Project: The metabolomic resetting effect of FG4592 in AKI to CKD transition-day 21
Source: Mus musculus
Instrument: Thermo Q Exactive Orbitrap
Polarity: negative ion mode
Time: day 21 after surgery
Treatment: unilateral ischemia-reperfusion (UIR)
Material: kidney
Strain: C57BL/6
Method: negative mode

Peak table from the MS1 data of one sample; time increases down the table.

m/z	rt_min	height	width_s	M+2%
158.977	5.96	7.5e5	8	-
116.070	5.96	4.9e5	13	-
172.097	5.96	2.8e5	6	-
241.119	5.96	1.5e5	5	22
90.026	5.96	1.1e5	274	-
292.119	5.96	1.1e5	5	-
192.913	5.96	8.9e4	7	-
363.167	5.96	6.3e4	5	-
336.073	5.96	3.6e4	4	-
415.232	5.96	3.3e4	3	-
148.918	5.96	3.1e4	60	-
144.065	5.97	1.9e5	46	-
348.087	5.97	5.2e4	6	-
495.120	5.97	1.2e5	5	-
545.130	5.97	1.0e5	4	-
399.144	5.97	5.9e4	5	-
296.100	5.97	3.6e4	5	-
134.893	5.98	5.0e5	3	-
256.119	5.98	3.3e4	8	-
116.927	5.99	4.9e5	11	-
188.034	6.00	5.0e5	4	-
144.044	6.00	3.3e5	6	-
233.012	6.00	2.7e5	5	6
197.013	6.00	3.4e4	3	-
168.835	6.01	3.4e4	20	-
112.984	6.02	4.5e5	9	-
149.993	6.02	3.9e5	11	-
610.609	6.02	2.6e5	4	-
324.073	6.02	7.6e4	4	-
134.894	6.03	4.0e5	3	-
252.088	6.03	3.9e5	4	-
132.866	6.04	1.2e5	5	-
134.864	6.04	6.3e4	5	-
222.077	6.04	7.5e4	5	-
344.183	6.04	4.1e4	4	-
136.862	6.04	3.1e4	5	-
130.050	6.05	2.0e5	9	-
387.141	6.05	3.0e4	4	-
271.076	6.06	1.4e5	4	14
293.115	6.06	6.7e4	5	-
201.112	6.07	2.2e5	8	-
261.088	6.07	6.9e4	18	-
204.123	6.07	6.4e4	4	-
227.013	6.07	4.4e4	4	-
261.008	6.08	1.4e5	5	-
153.021	6.08	1.2e5	5	-
946.452	6.08	3.8e4	4	-
886.774	6.08	3.5e4	3	-
217.017	6.10	2.4e5	4	-
806.134	6.11	4.0e4	3	-
208.061	6.11	2.6e5	6	-
143.914	6.13	3.4e5	29	-
310.116	6.13	2.4e5	3	-
424.122	6.13	8.1e5	4	9
116.070	6.13	4.5e5	3	-
90.932	6.13	3.6e4	119	-
116.927	6.14	5.2e5	4	-
134.046	6.14	4.2e5	4	-
356.099	6.14	4.6e4	4	-
258.135	6.14	2.9e4	5	-
189.985	6.15	3.1e4	6	-
143.914	6.16	3.5e5	3	-
109.028	6.16	4.5e4	9	-
184.097	6.17	7.3e4	4	-
266.079	6.17	5.0e4	3	-
271.094	6.17	3.7e4	3	-
359.125	6.18	5.3e4	6	-
206.920	6.18	5.3e4	5	-
204.922	6.19	5.5e4	6	-
238.108	6.19	3.0e4	5	-
170.081	6.20	5.5e5	4	-
112.984	6.20	5.1e5	5	-
164.034	6.20	8.9e4	57	-
285.056	6.20	5.1e4	4	-
149.993	6.20	4.2e5	2	-
253.119	6.20	2.0e5	3	8
238.075	6.20	1.0e5	4	-
245.096	6.20	4.2e4	2	-
116.070	6.21	4.6e5	6	-
273.891	6.21	1.2e5	21	-
177.902	6.21	5.9e4	14	-
195.913	6.21	3.0e4	20	-
134.893	6.22	6.2e5	8	-
116.927	6.22	5.6e5	5	-
272.884	6.22	9.5e4	41	-
292.123	6.22	4.3e4	4	-
319.140	6.22	3.2e5	4	-
192.928	6.22	6.9e4	153	-
84.950	6.22	3.5e4	28	-
534.294	6.22	3.0e4	2	-
170.832	6.23	5.1e4	18	-
248.006	6.23	3.6e4	4	-
209.989	6.24	5.2e4	6	-
255.880	6.24	4.4e4	15	-
158.977	6.25	6.9e5	9	-
112.984	6.25	4.9e5	7	-
143.914	6.25	3.7e5	22	-
137.023	6.25	3.1e5	22	-
151.025	6.25	2.5e5	33	-
145.049	6.25	2.3e5	41	-
213.879	6.25	6.9e4	20	-
542.247	6.25	3.4e4	8	-
226.966	6.25	3.0e4	11	-
149.993	6.26	4.1e5	8	-
272.060	6.27	8.4e4	4	-
421.184	6.27	4.6e4	3	-
273.065	6.27	3.2e4	3	-
252.037	6.27	5.4e4	3	-
263.104	6.27	3.5e4	4	-
305.034	6.28	3.4e4	2	-
329.082	6.28	3.4e4	2	-
243.135	6.28	3.1e4	5	-
116.927	6.28	6.0e5	5	-
116.070	6.28	4.8e5	5	-
247.028	6.28	1.5e5	4	-
274.040	6.28	7.2e4	4	-
254.103	6.28	6.4e4	4	-
333.041	6.28	5.9e4	5	-
345.932	6.28	4.7e4	4	-
457.183	6.28	4.2e4	2	-
134.893	6.29	6.8e5	4	-
443.168	6.29	4.5e5	3	-
117.018	6.29	2.6e5	27	-
271.070	6.29	2.4e5	4	-
407.173	6.29	2.4e5	3	-
116.034	6.29	2.3e5	30	-
429.155	6.29	2.0e5	3	-
195.050	6.29	2.0e5	5	-
116.049	6.29	1.8e5	4	-
259.018	6.29	1.7e5	3	-
343.935	6.29	1.7e5	4	-
341.938	6.29	1.6e5	4	-
303.008	6.29	1.3e5	3	-
317.063	6.29	1.0e5	5	-
227.140	6.29	9.0e4	20	-
142.065	6.29	8.1e4	3	-
204.079	6.29	7.9e4	4	-
633.233	6.29	7.1e4	3	-
261.041	6.29	6.8e4	3	-
212.092	6.29	6.5e4	4	-
475.148	6.29	5.2e4	4	-
294.099	6.29	4.8e4	3	-
272.998	6.29	4.3e4	3	-
377.048	6.29	4.2e4	3	-
394.162	6.29	4.2e4	4	-
124.006	6.29	4.1e4	5	-
491.125	6.29	3.8e4	3	-
269.014	6.29	3.8e4	5	-
188.056	6.29	3.7e4	7	-
351.013	6.29	3.7e4	5	-
159.092	6.29	3.5e4	3	-
284.162	6.29	2.9e4	5	-
404.105	6.29	2.9e4	5	-
250.072	6.32	2.7e5	4	-
203.092	6.32	9.4e4	4	-
302.034	6.32	8.2e4	3	-
249.088	6.32	8.1e4	4	-
203.090	6.32	7.0e4	3	-
377.086	6.32	4.6e4	5	-
265.104	6.32	4.3e4	4	-
238.085	6.32	3.8e4	4	-
147.029	6.33	1.5e5	148	-
395.183	6.33	3.5e4	3	-
349.151	6.33	3.3e4	11	-
184.097	6.34	2.6e5	5	-
401.113	6.34	4.6e4	3	-
366.032	6.34	4.2e4	3	-
228.043	6.34	4.1e4	5	-
260.054	6.34	3.9e4	4	-
385.141	6.34	3.5e4	2	-
428.132	6.34	3.2e4	4	-
291.992	6.34	1.5e5	5	-
116.070	6.36	4.6e5	9	-
365.136	6.36	1.8e5	4	-
323.089	6.36	1.5e5	3	-
264.091	6.36	5.2e4	4	-
275.104	6.36	4.0e4	4	-
228.124	6.37	9.9e4	4	-
409.082	6.38	1.9e5	4	-
217.017	6.38	6.5e4	5	-
228.033	6.38	6.1e4	5	-
457.183	6.38	4.6e4	3	-
253.119	6.38	4.0e4	3	-
845.888	6.39	4.9e4	6	-
308.118	6.39	4.4e4	4	-
158.977	6.40	6.3e5	4	-
333.113	6.40	4.6e4	4	-
239.053	6.40	3.1e4	4	-
226.119	6.40	5.4e4	4	-
570.626	6.40	3.5e4	3	-
187.905	6.40	3.2e4	46	-
283.083	6.41	8.6e4	5	-
112.984	6.43	5.0e5	10	-
171.946	6.43	3.2e5	214	-
278.942	6.43	3.0e4	3	-
329.031	6.44	3.2e5	3	-
130.050	6.44	2.2e5	36	-
275.024	6.44	7.1e4	4	-
296.100	6.44	5.0e4	8	-
321.156	6.44	4.6e4	4	-
276.944	6.44	3.3e4	5	-
331.027	6.44	3.3e4	2	-
162.055	6.45	3.6e5	5	-
115.919	6.45	3.2e5	5	-
195.905	6.45	1.8e5	44	-
222.026	6.45	1.6e5	5	-
433.114	6.45	1.6e5	8	-
297.958	6.45	1.5e5	5	-
174.022	6.45	1.5e5	5	-
280.956	6.45	1.2e5	5	-
235.953	6.45	7.8e4	23	-
199.030	6.45	6.3e4	4	-
340.188	6.45	4.6e4	6	-
132.922	6.45	4.0e4	5	-
194.045	6.45	3.8e4	6	-
134.893	6.48	6.8e5	12	-
116.927	6.48	6.5e5	12	-
181.005	6.48	5.6e5	5	35
208.934	6.48	3.3e5	5	-
540.114	6.48	2.8e5	3	-
266.020	6.48	2.3e5	5	-
215.032	6.48	1.7e5	5	-
550.142	6.48	1.6e5	4	-
312.013	6.48	1.3e5	5	-
210.931	6.48	1.3e5	5	-
371.998	6.48	1.2e5	4	-
216.124	6.48	1.1e5	5	-
327.991	6.48	9.7e4	5	-
277.083	6.48	9.1e4	5	-
567.133	6.48	8.8e4	3	-
253.968	6.48	7.3e4	4	-
268.018	6.48	7.0e4	5	-
272.151	6.48	6.0e4	4	-
146.965	6.48	5.9e4	5	-
100.932	6.48	5.8e4	4	-
269.015	6.48	5.7e4	5	-
166.043	6.48	5.3e4	5	-
314.011	6.48	5.3e4	5	-
199.028	6.48	4.9e4	4	-
196.903	6.48	4.7e4	41	-
199.097	6.48	4.6e4	63	-
334.134	6.48	4.5e4	10	-
217.029	6.48	4.2e4	5	-
345.963	6.48	3.7e4	5	-
230.049	6.48	3.4e4	4	-
132.029	6.48	3.3e4	42	-
286.912	6.48	3.3e4	9	-
231.931	6.48	3.3e4	5	-
153.867	6.48	3.2e4	26	-
204.069	6.50	2.1e5	5	-
371.135	6.50	6.0e4	5	-
175.060	6.50	5.2e4	9	-
258.135	6.50	4.0e4	6	-
407.066	6.50	3.2e4	8	-
206.082	6.52	2.9e5	6	-
275.104	6.52	6.9e4	4	-
279.102	6.52	6.2e4	5	-
230.996	6.52	4.5e4	3	-
134.893	6.53	6.6e5	5	-
158.977	6.53	6.4e5	11	-
134.046	6.53	4.9e5	13	-
137.023	6.53	2.8e5	21	-
294.085	6.53	1.1e5	3	-
295.130	6.53	5.8e4	5	-
284.056	6.53	4.3e4	2	-
248.079	6.54	5.1e4	4	-
310.087	6.55	3.5e4	3	-
222.077	6.57	5.9e4	4	-
401.182	6.57	3.7e4	5	-
247.028	6.57	7.4e4	4	-
423.145	6.57	4.8e4	3	-
173.990	6.57	3.2e4	4	-
227.997	6.58	2.1e5	4	-
455.098	6.59	2.9e5	4	-
200.986	6.59	5.8e4	4	-
505.060	6.59	5.4e4	2	-
946.992	6.59	3.3e4	4	-
116.927	6.59	5.4e5	3	-
112.984	6.59	5.3e5	8	-
394.057	6.60	1.1e5	3	-
367.037	6.60	8.0e4	3	-
331.061	6.60	7.8e4	3	-
182.081	6.60	5.8e4	4	-
538.289	6.60	3.4e4	11	-
257.060	6.61	5.3e4	3	-
415.023	6.61	3.7e4	3	-
195.113	6.62	6.0e4	4	-
230.013	6.62	4.4e4	4	-
158.977	6.62	6.0e5	3	-
116.927	6.62	5.7e5	2	-
144.914	6.62	5.0e4	52	-
319.140	6.63	9.3e4	3	-
134.046	6.64	4.6e5	6	-
467.189	6.64	8.3e4	3	-
145.086	6.64	7.6e4	8	-
170.832	6.64	4.6e4	17	-
504.119	6.64	3.1e4	3	-
134.893	6.65	7.0e5	2	-
143.914	6.65	3.6e5	5	-
175.097	6.66	6.7e4	4	-
116.927	6.66	5.6e5	3	-
112.984	6.66	5.0e5	7	-
109.003	6.66	2.7e5	25	-
134.893	6.67	7.0e5	5	-
359.125	6.67	3.7e5	9	-
214.108	6.67	1.3e5	5	-
241.976	6.67	9.7e4	7	-
213.879	6.67	6.2e4	28	-
134.046	6.67	4.3e5	4	-
299.071	6.67	8.7e4	4	-
321.095	6.68	6.9e4	4	-
188.038	6.68	6.4e4	5	-
360.129	6.69	7.0e4	9	-
177.902	6.69	5.9e4	20	-
361.151	6.70	3.9e4	7	-
168.835	6.70	3.2e4	27	-
274.112	6.70	3.6e4	9	-
116.927	6.71	5.7e5	10	-
135.044	6.71	2.0e5	18	-
172.097	6.72	6.4e5	5	-
116.070	6.72	5.1e5	10	-
184.097	6.72	3.0e5	4	-
163.039	6.72	1.8e5	6	-
401.157	6.72	6.9e4	4	-
155.070	6.72	3.6e4	8	-
154.062	6.72	3.3e4	3	-
202.083	6.75	5.0e4	6	-
197.048	6.76	2.4e5	5	-
134.893	6.77	6.2e5	7	-
109.003	6.78	2.4e5	4	-
278.107	6.78	2.0e5	3	-
248.006	6.78	4.7e4	4	-
112.984	6.79	5.2e5	4	-
247.028	6.79	2.4e5	4	-
276.019	6.79	3.6e4	4	-
241.038	6.79	3.2e4	4	-
230.997	6.80	1.2e5	5	-
228.124	6.80	1.1e5	5	-
954.470	6.80	6.8e4	4	-
272.060	6.80	5.1e4	5	-
343.995	6.80	3.6e4	9	-
117.018	6.82	2.5e5	29	-
218.082	6.82	2.3e5	4	-
260.104	6.82	4.9e4	4	-
200.092	6.82	4.9e4	30	-
295.130	6.82	3.8e4	4	-
227.092	6.82	3.0e4	6	-
297.067	6.83	5.6e4	4	-
223.108	6.83	4.3e4	3	-
838.396	6.83	3.6e4	3	-
991.693	6.83	2.9e4	4	-
349.963	6.84	7.1e5	4	-
347.964	6.84	4.3e5	4	-
350.966	6.84	3.4e5	4	-
137.023	6.84	2.8e5	14	-
348.965	6.84	2.8e5	4	-
355.967	6.84	1.7e5	4	-
467.189	6.84	1.2e5	4	-
638.119	6.84	4.9e4	3	-
640.116	6.84	4.8e4	3	-
440.170	6.84	4.8e4	4	-
504.119	6.84	4.0e4	3	-
87.007	6.85	6.2e5	220	-
158.977	6.85	5.7e5	7	-
109.003	6.85	3.0e5	4	-
160.964	6.85	2.4e5	6	-
124.955	6.85	1.8e5	5	-
116.973	6.85	1.6e5	6	-
126.952	6.85	1.3e5	5	-
196.941	6.85	1.2e5	6	-
162.961	6.85	9.0e4	6	-
198.938	6.85	7.5e4	6	-
115.002	6.85	7.5e4	10	-
118.970	6.85	6.4e4	5	-
130.050	6.86	2.3e5	11	-
172.946	6.87	4.4e4	121	-
331.003	6.88	3.2e4	3	-
415.161	6.89	4.6e4	3	-
218.996	6.89	4.2e4	6	-
274.166	6.91	5.7e4	9	-
202.017	6.92	3.1e5	5	-
203.001	6.92	9.9e4	4	-
317.124	6.93	4.1e4	3	-
699.851	6.94	4.9e4	4	-
260.024	6.94	4.7e4	5	-
134.893	6.95	6.5e5	3	-
214.108	6.95	8.4e4	4	-
240.124	6.96	6.5e4	4	-
230.997	6.96	5.2e4	5	-
268.029	6.96	1.3e5	3	-
143.914	6.98	3.7e5	21	-
187.905	6.98	3.1e4	28	-
116.927	6.98	5.6e5	11	-
116.070	6.98	5.2e5	14	-
134.893	6.99	6.6e5	4	-
342.083	6.99	3.2e4	3	-
134.046	7.00	4.6e5	10	-
151.025	7.01	2.6e5	63	-
179.034	7.01	4.3e4	18	-
313.086	7.02	4.2e4	3	-
